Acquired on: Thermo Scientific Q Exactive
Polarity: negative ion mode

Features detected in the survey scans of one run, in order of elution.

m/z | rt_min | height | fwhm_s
82.041 | 15.51 | 8.5e4 | 8
110.025 | 15.51 | 8.0e4 | 2
346.260 | 15.51 | 7.9e4 | 5
199.134 | 15.51 | 7.9e4 | 2
114.056 | 15.51 | 7.7e4 | 4
352.213 | 15.51 | 7.7e4 | 3
112.999 | 15.51 | 7.6e4 | 10
235.181 | 15.51 | 7.2e4 | 4
118.051 | 15.51 | 7.2e4 | 8
215.051 | 15.51 | 7.0e4 | 3
113.061 | 15.51 | 6.3e4 | 2
127.015 | 15.51 | 6.3e4 | 5
194.068 | 15.51 | 6.1e4 | 5
187.134 | 15.51 | 6.0e4 | 4
150.056 | 15.51 | 5.8e4 | 4
123.036 | 15.51 | 5.5e4 | 2
138.067 | 15.51 | 5.5e4 | 4
151.051 | 15.51 | 5.1e4 | 3
158.082 | 15.51 | 5.0e4 | 4
112.015 | 15.51 | 4.7e4 | 4
89.051 | 15.51 | 4.5e4 | 3
120.057 | 15.51 | 4.5e4 | 7
165.067 | 15.51 | 4.5e4 | 7
160.061 | 15.51 | 4.3e4 | 5
155.046 | 15.51 | 4.3e4 | 13
96.960 | 15.52 | 4.2e5 | 19
147.030 | 15.52 | 3.2e5 | 14
212.835 | 15.52 | 8.3e4 | 12
214.833 | 15.52 | 6.6e4 | 15
221.066 | 15.52 | 5.3e4 | 5
179.056 | 15.52 | 4.8e4 | 17
125.036 | 15.52 | 4.3e4 | 11
175.072 | 15.52 | 4.3e4 | 5
143.915 | 15.53 | 8.8e4 | 7
111.009 | 15.54 | 2.6e5 | 7
434.864 | 15.54 | 8.8e4 | 16
186.965 | 15.54 | 4.9e4 | 5
272.883 | 15.54 | 4.7e4 | 4
118.993 | 15.55 | 4.2e5 | 3
314.905 | 15.55 | 3.0e5 | 28
99.926 | 15.55 | 1.3e5 | 7
532.840 | 15.55 | 7.8e4 | 8
114.934 | 15.55 | 7.4e4 | 6
98.972 | 15.55 | 6.3e4 | 8
136.892 | 15.55 | 4.9e4 | 4
184.985 | 15.55 | 4.3e4 | 11
412.882 | 15.56 | 2.7e5 | 11
197.895 | 15.56 | 2.3e5 | 4
158.939 | 15.56 | 1.8e5 | 5
134.895 | 15.56 | 1.8e5 | 4
126.905 | 15.56 | 1.5e5 | 2
117.929 | 15.56 | 1.4e5 | 5
161.913 | 15.56 | 6.4e4 | 6
630.818 | 15.56 | 4.7e4 | 8
198.893 | 15.56 | 4.6e4 | 4
534.804 | 15.57 | 5.1e4 | 14
390.900 | 15.58 | 2.4e5 | 7
122.025 | 15.58 | 7.6e4 | 3
608.836 | 15.58 | 5.6e4 | 6
97.974 | 15.58 | 4.9e4 | 14
610.799 | 15.58 | 4.2e4 | 7
119.076 | 15.59 | 4.2e5 | 7
512.822 | 15.59 | 8.2e4 | 7
488.877 | 15.59 | 7.9e4 | 7
116.983 | 15.59 | 5.2e4 | 128
80.963 | 15.59 | 4.9e4 | 8
118.993 | 15.60 | 4.6e5 | 7
138.980 | 15.60 | 1.0e5 | 6
510.859 | 15.60 | 9.8e4 | 10
242.080 | 15.60 | 4.8e4 | 7
352.890 | 15.61 | 1.1e5 | 23
204.087 | 15.61 | 9.7e4 | 27
432.856 | 15.61 | 6.8e4 | 8
120.041 | 15.61 | 5.6e4 | 44
107.036 | 15.61 | 5.5e4 | 25
121.041 | 15.61 | 5.0e4 | 21
334.879 | 15.62 | 1.6e5 | 17
454.838 | 15.62 | 6.8e4 | 26
97.000 | 15.63 | 2.3e5 | 7
278.949 | 15.63 | 6.3e4 | 39
236.903 | 15.64 | 9.4e4 | 52
96.960 | 15.72 | 2.5e5 | 4
119.077 | 15.75 | 3.6e5 | 4
105.955 | 15.75 | 8.5e4 | 12
272.924 | 15.75 | 7.0e4 | 89
155.063 | 15.76 | 4.8e4 | 4
118.993 | 15.77 | 4.2e5 | 9
118.993 | 15.79 | 3.8e5 | 8
119.076 | 15.82 | 2.8e5 | 5
96.960 | 15.84 | 3.4e5 | 8
119.077 | 15.85 | 3.8e5 | 4
118.994 | 15.85 | 3.1e5 | 2
126.905 | 15.85 | 2.1e5 | 23
98.974 | 15.85 | 1.3e5 | 4
154.940 | 15.85 | 4.6e4 | 5
140.964 | 15.85 | 4.2e4 | 8
122.025 | 15.87 | 8.9e4 | 12
98.974 | 15.88 | 1.3e5 | 6
356.862 | 15.89 | 7.2e4 | 104
96.960 | 15.90 | 3.6e5 | 2
119.076 | 15.91 | 2.4e5 | 4
96.939 | 15.92 | 1.5e5 | 4
154.939 | 15.92 | 5.2e4 | 9
119.076 | 15.96 | 3.9e5 | 4
123.036 | 15.96 | 4.7e4 | 17
96.960 | 15.97 | 3.9e5 | 5
118.993 | 15.99 | 4.5e5 | 4
105.955 | 16.00 | 7.0e4 | 4
97.000 | 16.03 | 1.3e5 | 13
155.063 | 16.03 | 5.6e4 | 20
314.880 | 16.04 | 1.4e5 | 89
118.993 | 16.06 | 4.2e5 | 6
96.960 | 16.08 | 4.5e5 | 7
175.946 | 16.08 | 6.1e4 | 126
119.077 | 16.10 | 4.2e5 | 9
141.070 | 16.11 | 5.0e4 | 18
96.960 | 16.12 | 4.3e5 | 3
97.041 | 16.12 | 1.7e5 | 5
181.062 | 16.12 | 1.7e5 | 3
111.056 | 16.12 | 1.7e5 | 2
235.181 | 16.12 | 1.6e5 | 3
346.260 | 16.12 | 1.3e5 | 4
121.041 | 16.12 | 8.5e4 | 5
139.051 | 16.12 | 7.1e4 | 5
352.213 | 16.12 | 7.0e4 | 4
165.067 | 16.12 | 5.1e4 | 7
118.993 | 16.13 | 3.9e5 | 3
102.056 | 16.13 | 1.8e5 | 36
145.067 | 16.13 | 1.2e5 | 8
124.052 | 16.13 | 7.8e4 | 5
120.041 | 16.14 | 4.9e4 | 15
122.025 | 16.16 | 1.0e5 | 15
88.040 | 16.16 | 8.4e4 | 18
96.939 | 16.21 | 1.1e5 | 3
105.955 | 16.21 | 8.8e4 | 7
140.964 | 16.21 | 4.2e4 | 8
237.942 | 16.22 | 6.8e4 | 117
96.960 | 16.23 | 4.5e5 | 5
96.960 | 16.28 | 4.2e5 | 6
154.940 | 16.30 | 5.4e4 | 12
126.905 | 16.32 | 2.7e5 | 24
97.000 | 16.32 | 1.1e5 | 8
123.036 | 16.33 | 4.8e4 | 22
274.872 | 16.34 | 1.8e5 | 111
135.045 | 16.35 | 1.0e5 | 24
198.983 | 16.36 | 8.4e4 | 126
105.955 | 16.37 | 8.9e4 | 8
119.050 | 16.38 | 4.9e4 | 10
96.939 | 16.39 | 1.1e5 | 6
358.887 | 16.39 | 5.5e4 | 70
141.071 | 16.40 | 4.2e4 | 8
105.955 | 16.44 | 6.8e4 | 3
126.905 | 16.45 | 2.7e5 | 7
122.025 | 16.47 | 1.0e5 | 14
96.960 | 16.48 | 4.3e5 | 4
105.955 | 16.49 | 6.5e4 | 5
155.064 | 16.49 | 4.8e4 | 11
119.076 | 16.50 | 3.9e5 | 3
96.960 | 16.53 | 4.6e5 | 7
118.993 | 16.56 | 4.3e5 | 7
122.025 | 16.58 | 1.1e5 | 8
121.074 | 16.59 | 7.4e4 | 3
120.988 | 16.59 | 4.3e4 | 2
96.939 | 16.62 | 1.1e5 | 14
126.905 | 16.63 | 2.8e5 | 20
164.072 | 16.63 | 1.1e5 | 2
123.036 | 16.63 | 9.3e4 | 2
188.073 | 16.63 | 5.6e4 | 5
294.993 | 16.64 | 9.1e4 | 105
105.955 | 16.64 | 8.8e4 | 4
141.070 | 16.65 | 4.6e4 | 2
96.960 | 16.66 | 4.4e5 | 10
106.041 | 16.66 | 2.9e5 | 3
96.939 | 16.67 | 9.9e4 | 7
154.940 | 16.67 | 4.6e4 | 8
105.955 | 16.69 | 7.1e4 | 6
119.077 | 16.73 | 4.5e5 | 10
97.000 | 16.73 | 1.1e5 | 8
155.064 | 16.73 | 5.5e4 | 15
141.071 | 16.73 | 5.1e4 | 13
119.077 | 16.77 | 2.7e5 | 3
122.025 | 16.77 | 9.0e4 | 5
118.993 | 16.78 | 4.1e5 | 4
119.077 | 16.78 | 3.5e5 | 3
276.895 | 16.78 | 7.7e4 | 128
111.057 | 16.80 | 5.2e4 | 7
119.077 | 16.82 | 3.9e5 | 5
96.960 | 16.83 | 4.2e5 | 7
126.905 | 16.83 | 2.6e5 | 4
176.944 | 16.86 | 4.4e4 | 119
118.993 | 16.88 | 3.9e5 | 4
122.025 | 16.88 | 9.9e4 | 9
97.001 | 16.90 | 9.6e4 | 8
164.072 | 16.91 | 1.0e5 | 2
188.073 | 16.91 | 6.7e4 | 3
96.960 | 16.95 | 4.3e5 | 10
126.905 | 16.95 | 2.8e5 | 5
141.071 | 16.95 | 4.7e4 | 9
135.045 | 16.96 | 1.1e5 | 45
155.064 | 16.97 | 5.6e4 | 7
252.924 | 16.99 | 2.9e5 | 116
118.993 | 17.00 | 4.5e5 | 2
126.905 | 17.01 | 2.8e5 | 5
123.036 | 17.03 | 6.1e4 | 4
126.905 | 17.06 | 2.9e5 | 2
118.993 | 17.07 | 4.5e5 | 5
118.993 | 17.12 | 4.3e5 | 7
156.998 | 17.12 | 2.7e5 | 108
141.070 | 17.15 | 4.6e4 | 10
126.905 | 17.17 | 3.1e5 | 6
181.091 | 17.21 | 3.3e5 | 11
135.045 | 17.21 | 2.8e5 | 2
111.057 | 17.21 | 2.4e5 | 2
123.056 | 17.21 | 2.2e5 | 2
92.011 | 17.21 | 1.6e5 | 5
159.102 | 17.21 | 1.6e5 | 5
269.212 | 17.21 | 1.6e5 | 5
224.165 | 17.21 | 1.5e5 | 2
108.046 | 17.21 | 1.4e5 | 2
122.025 | 17.21 | 1.3e5 | 18
130.051 | 17.21 | 1.2e5 | 5
204.088 | 17.21 | 1.2e5 | 12
145.087 | 17.21 | 1.2e5 | 9
173.118 | 17.21 | 1.2e5 | 4
188.073 | 17.21 | 1.1e5 | 5
208.082 | 17.21 | 1.0e5 | 11
213.149 | 17.21 | 1.0e5 | 5
199.134 | 17.21 | 8.1e4 | 6
232.082 | 17.21 | 8.0e4 | 9
253.144 | 17.21 | 8.0e4 | 5
144.045 | 17.21 | 7.7e4 | 8
187.134 | 17.21 | 7.4e4 | 5
114.056 | 17.21 | 7.3e4 | 11
215.051 | 17.21 | 7.2e4 | 2
271.228 | 17.21 | 6.1e4 | 10
150.056 | 17.21 | 5.6e4 | 8
158.072 | 17.21 | 5.4e4 | 3
227.165 | 17.21 | 5.4e4 | 6
158.082 | 17.21 | 5.1e4 | 8
215.165 | 17.21 | 5.0e4 | 5
138.056 | 17.21 | 4.9e4 | 5
151.051 | 17.21 | 4.8e4 | 7
241.181 | 17.21 | 4.4e4 | 4
118.993 | 17.24 | 3.9e5 | 4
164.072 | 17.24 | 1.4e5 | 5
123.036 | 17.24 | 7.1e4 | 13
145.067 | 17.26 | 3.9e5 | 5
235.181 | 17.26 | 3.7e5 | 2
135.051 | 17.26 | 2.8e5 | 23
97.041 | 17.26 | 2.2e5 | 7
234.098 | 17.26 | 1.3e5 | 7
181.062 | 17.26 | 1.3e5 | 4
124.052 | 17.26 | 1.2e5 | 7
346.260 | 17.26 | 1.2e5 | 6
165.078 | 17.26 | 1.2e5 | 2
138.067 | 17.26 | 9.5e4 | 4
132.057 | 17.26 | 9.2e4 | 5
165.067 | 17.26 | 8.9e4 | 4
139.051 | 17.26 | 8.9e4 | 7
221.067 | 17.26 | 8.5e4 | 5
330.901 | 17.26 | 8.1e4 | 110
220.082 | 17.26 | 8.0e4 | 7
352.213 | 17.26 | 7.3e4 | 5
141.067 | 17.26 | 7.1e4 | 5
294.906 | 17.26 | 7.1e4 | 64
223.101 | 17.26 | 6.6e4 | 6
127.051 | 17.26 | 6.5e4 | 14
278.920 | 17.26 | 5.9e4 | 112
91.030 | 17.26 | 5.9e4 | 5
104.035 | 17.26 | 5.9e4 | 15
270.935 | 17.26 | 5.7e4 | 111
256.950 | 17.26 | 5.2e4 | 70
192.088 | 17.26 | 4.7e4 | 11
157.062 | 17.26 | 4.6e4 | 8
120.057 | 17.26 | 4.6e4 | 7
125.044 | 17.26 | 4.6e4 | 5
196.904 | 17.27 | 5.2e4 | 5
119.077 | 17.29 | 3.3e5 | 3
96.939 | 17.29 | 9.1e4 | 9
152.083 | 17.29 | 4.9e4 | 7
372.971 | 17.32 | 4.6e4 | 98
97.000 | 17.34 | 9.3e4 | 7
105.955 | 17.34 | 8.6e4 | 75
155.064 | 17.34 | 5.5e4 | 9
141.071 | 17.34 | 4.7e4 | 9
118.992 | 17.35 | 1.3e5 | 4
122.025 | 17.35 | 9.7e4 | 4
312.891 | 17.35 | 4.4e4 | 75
234.914 | 17.36 | 1.3e5 | 117
154.940 | 17.37 | 5.1e4 | 3
140.964 | 17.37 | 4.4e4 | 3
119.077 | 17.38 | 4.0e5 | 7
121.041 | 17.39 | 4.3e4 | 8
299.201 | 17.40 | 4.5e4 | 4
119.048 | 17.41 | 1.3e5 | 4
119.050 | 17.41 | 9.9e4 | 2
122.025 | 17.41 | 9.1e4 | 5
119.052 | 17.41 | 7.8e4 | 4
119.022 | 17.41 | 7.4e4 | 8
119.050 | 17.41 | 7.3e4 | 4
119.048 | 17.41 | 6.9e4 | 5
350.860 | 17.42 | 5.2e4 | 62
348.912 | 17.43 | 7.7e4 | 113
96.960 | 17.44 | 3.9e5 | 6
119.076 | 17.45 | 3.1e5 | 8
96.939 | 17.45 | 9.7e4 | 16
154.940 | 17.45 | 6.0e4 | 26
94.951 | 17.45 | 4.2e4 | 16
356.898 | 17.50 | 4.8e4 | 58
140.963 | 17.52 | 5.4e4 | 26
76.012 | 17.53 | 5.3e4 | 11
97.000 | 17.56 | 8.9e4 | 3
155.063 | 17.56 | 5.5e4 | 11
141.071 | 17.56 | 5.4e4 | 11
126.905 | 17.58 | 3.0e5 | 26
273.883 | 17.58 | 1.1e5 | 88
122.025 | 17.59 | 9.9e4 | 9
119.077 | 17.60 | 4.0e5 | 4
123.036 | 17.60 | 7.2e4 | 3
98.967 | 17.60 | 7.0e4 | 29
274.880 | 17.63 | 4.2e4 | 24
119.077 | 17.64 | 4.5e5 | 5
195.906 | 17.64 | 4.4e5 | 99
96.939 | 17.64 | 7.5e4 | 8
123.036 | 17.66 | 6.2e4 | 2
122.025 | 17.67 | 9.7e4 | 4
196.902 | 17.67 | 8.2e4 | 31
140.963 | 17.67 | 5.8e4 | 9
181.947 | 17.68 | 1.5e5 | 162
96.939 | 17.68 | 5.5e4 | 6
119.077 | 17.69 | 3.7e5 | 2
314.930 | 17.69 | 4.7e4 | 26
236.953 | 17.70 | 2.9e5 | 72
192.911 | 17.70 | 1.6e5 | 98
313.931 | 17.70 | 1.3e5 | 29
260.976 | 17.70 | 8.1e4 | 114
97.000 | 17.74 | 5.3e4 | 12
141.071 | 17.75 | 5.6e4 | 44
118.993 | 17.78 | 4.4e5 | 9
154.940 | 17.78 | 6.5e4 | 4
157.976 | 17.79 | 2.2e5 | 61
123.036 | 17.79 | 9.6e4 | 2
200.943 | 17.79 | 6.6e4 | 137
120.041 | 17.79 | 5.9e4 | 18
173.957 | 17.79 | 5.7e4 | 15
247.990 | 17.80 | 6.4e4 | 71
122.025 | 17.81 | 1.0e5 | 8
237.950 | 17.83 | 9.9e4 | 30
227.005 | 17.83 | 8.7e4 | 159
155.064 | 17.83 | 6.5e4 | 8
118.994 | 17.84 | 3.5e5 | 3
148.952 | 17.87 | 4.4e4 | 8
232.979 | 17.88 | 1.2e5 | 39
232.925 | 17.88 | 4.4e4 | 29
157.006 | 17.89 | 1.3e5 | 140
336.898 | 17.89 | 6.8e4 | 34
126.905 | 17.92 | 3.8e5 | 23
173.957 | 17.92 | 7.1e4 | 24
174.955 | 17.92 | 5.3e4 | 29
119.077 | 17.93 | 3.6e5 | 7
155.063 | 17.93 | 7.8e4 | 27
135.045 | 17.94 | 1.3e5 | 14
223.020 | 17.94 | 8.1e4 | 37
91.030 | 17.94 | 6.1e4 | 14
166.984 | 17.96 | 3.1e5 | 170
154.947 | 17.96 | 1.5e5 | 35
117.004 | 17.96 | 4.5e4 | 5
138.971 | 17.97 | 5.4e4 | 126
105.019 | 17.98 | 5.2e4 | 5
196.994 | 17.99 | 1.8e5 | 28
165.020 | 17.99 | 6.6e4 | 19
278.000 | 18.00 | 2.0e5 | 47
276.931 | 18.00 | 1.0e5 | 40
148.952 | 18.00 | 5.4e4 | 4
204.970 | 18.00 | 5.1e4 | 22
155.065 | 18.01 | 6.4e4 | 8
95.011 | 18.01 | 4.7e4 | 8
141.071 | 18.01 | 4.2e4 | 8
162.960 | 18.02 | 5.8e4 | 32
105.955 | 18.03 | 7.1e4 | 20
300.968 | 18.07 | 4.8e4 | 17
402.359 | 18.08 | 1.5e5 | 16
626.547 | 18.09 | 4.3e4 | 13
95.010 | 18.11 | 6.1e4 | 52
148.952 | 18.12 | 6.6e4 | 9
182.988 | 18.14 | 5.5e4 | 17
165.020 | 18.18 | 7.7e4 | 6
96.977 | 18.22 | 2.1e5 | 110
95.980 | 18.23 | 3.2e5 | 106
96.985 | 18.26 | 6.2e4 | 79
119.077 | 18.29 | 2.2e5 | 8
106.024 | 18.31 | 6.0e4 | 34
107.994 | 18.35 | 5.9e4 | 42
94.951 | 18.35 | 5.8e4 | 63
154.939 | 18.36 | 8.1e4 | 33
106.986 | 18.38 | 7.8e4 | 41
250.892 | 18.47 | 4.5e4 | 29
132.057 | 18.48 | 6.9e4 | 13
165.020 | 18.49 | 9.4e4 | 19
87.003 | 18.49 | 4.2e4 | 37
